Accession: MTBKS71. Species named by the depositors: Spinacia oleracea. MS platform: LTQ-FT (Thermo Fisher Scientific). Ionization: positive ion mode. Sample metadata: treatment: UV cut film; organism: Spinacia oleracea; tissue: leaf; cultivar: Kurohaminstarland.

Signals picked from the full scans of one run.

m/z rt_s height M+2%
515.322 2218 1.9e5 -
1353.747 2218 1.8e5 32
659.366 2218 9.5e4 -
1370.774 2218 5.7e4 36
353.269 2218 5.1e4 -
338.687 2218 4.2e4 -
614.266 2218 3.5e4 -
614.258 2220 3.4e4 -
691.037 2220 3.3e4 -
505.166 2222 1.7e5 5
929.456 2222 6.5e4 22
126.543 2222 6.0e4 -
552.851 2222 3.4e4 -
789.784 2222 3.2e4 -
253.086 2223 1.9e6 1
691.047 2225 3.4e4 -
126.543 2225 3.3e4 -
235.181 2237 1.4e5 -
476.278 2244 9.3e4 3
487.291 2247 7.2e4 -
504.318 2247 3.4e4 -
235.181 2249 1.4e5 -
807.382 2267 5.3e4 7
476.278 2281 6.2e5 2
235.181 2288 1.3e5 -
235.181 2291 1.5e5 -
235.181 2305 1.4e5 -
679.392 2305 6.4e4 -
235.181 2340 1.3e5 -
518.325 2342 1.2e5 3
679.391 2349 6.2e4 7
621.272 2358 9.4e4 -
540.613 2374 7.3e4 -
518.325 2385 4.8e5 3
1102.823 2387 5.0e4 -
478.294 2389 2.1e5 -
1102.571 2389 3.4e4 -
235.181 2394 1.4e5 -
637.381 2399 3.4e4 -
655.391 2401 1.8e5 6
599.411 2401 9.7e4 7
672.418 2401 5.9e4 5
235.181 2415 1.3e5 -
793.403 2424 4.9e4 12
478.293 2431 8.7e5 2
955.582 2431 5.0e4 13
532.349 2443 9.0e4 6
497.312 2444 1.4e5 -
515.322 2444 1.2e5 -
655.391 2456 1.4e5 5
672.418 2456 5.9e4 7
235.181 2478 1.1e5 -
515.322 2480 1.5e6 2
1029.639 2480 5.3e5 17
532.349 2480 3.0e5 4
353.269 2480 1.9e5 -
1046.667 2480 1.5e5 20
497.312 2480 1.1e5 -
1123.599 2480 7.7e4 28
1011.630 2480 6.2e4 19
677.376 2480 5.0e4 -
257.661 2480 4.4e4 -
574.360 2480 4.0e4 -
235.181 2488 1.5e5 -
235.181 2507 1.2e5 -
583.415 2508 5.0e5 8
454.294 2508 6.0e4 -
681.407 2515 6.5e4 10
520.341 2531 1.3e5 4
540.613 2531 7.6e4 -
235.181 2538 1.4e5 -
756.556 2542 5.0e4 -
454.293 2567 1.1e6 2
907.581 2567 1.1e5 14
227.146 2567 3.9e4 -
782.572 2589 4.1e4 -
520.340 2591 4.6e5 3
235.181 2607 1.4e5 -
235.181 2618 1.3e5 -
714.509 2620 4.0e4 -
480.309 2638 1.1e5 2
235.181 2640 1.2e5 -
736.493 2695 4.0e4 -
614.487 2752 2.5e5 -
378.036 2752 2.2e5 2
954.618 2752 1.5e5 -
1132.744 2752 4.5e4 -
776.541 2754 1.5e5 -
1101.700 2754 1.1e5 -
938.594 2754 9.9e4 9
621.272 2754 3.9e4 -
613.484 2758 6.4e5 -
1118.728 2758 8.5e4 -
615.491 2758 4.9e4 -
1133.747 2758 3.6e4 -
601.427 2760 1.7e5 10
775.537 2761 3.2e5 -
937.591 2763 1.9e5 -
1102.703 2763 7.4e4 -
235.181 2790 1.4e5 -
235.181 2821 1.3e5 -
764.533 2885 2.0e5 -
778.540 2893 8.0e4 6
601.427 2893 7.4e4 -
1494.010 2894 1.0e5 -
780.556 2896 1.0e5 8
626.480 2898 3.9e4 -
747.506 2900 3.6e5 -
1495.013 2900 9.8e4 21
585.452 2902 6.8e5 6
1355.785 2902 6.7e4 40
749.513 2905 4.2e4 -
831.576 2905 3.7e4 -
235.181 2928 1.2e5 -
496.341 2945 7.8e4 -
615.406 2986 3.2e4 -
1139.657 3028 1.2e5 26
235.181 3032 1.6e5 -
896.774 3032 4.2e4 -
308.001 3032 3.4e4 82
235.181 3057 1.4e5 -
619.437 3065 4.1e4 -
202.434 3074 8.0e4 -
1213.582 3077 1.7e5 27
607.277 3079 9.9e4 -
303.646 3081 1.2e5 -
841.468 3081 3.2e4 14
607.310 3081 3.2e4 -
607.292 3082 3.2e6 6
303.650 3082 3.8e4 -
309.998 3104 3.4e4 -
308.001 3104 3.3e4 -
235.181 3106 1.6e5 -
1125.689 3154 8.3e4 6
235.181 3156 1.3e5 -
607.257 3157 3.2e4 23
1123.681 3171 3.7e5 -
490.426 3186 3.2e4 -
607.293 3188 1.5e5 7
599.411 3201 4.8e5 8
617.421 3201 9.3e4 9
235.181 3239 1.4e5 -
235.181 3248 1.2e5 -
792.564 3263 8.3e4 12
613.484 3269 1.1e5 8
775.538 3269 4.3e4 -
1132.743 3287 3.2e4 -
926.587 3289 4.0e4 22
540.614 3303 5.1e5 -
235.181 3303 2.1e5 -
818.415 3303 9.1e4 -
270.145 3303 4.7e4 -
270.313 3303 3.9e4 -
810.416 3305 2.5e6 -
609.282 3305 1.6e6 5
308.001 3305 3.0e5 92
1101.701 3305 2.3e5 30
405.207 3305 9.8e4 -
311.995 3305 9.2e4 -
350.118 3305 8.2e4 -
405.458 3305 6.4e4 -
304.640 3305 3.7e4 -
551.353 3305 3.4e4 -
691.026 3305 3.4e4 -
614.247 3305 3.2e4 -
1360.765 3306 4.9e4 -
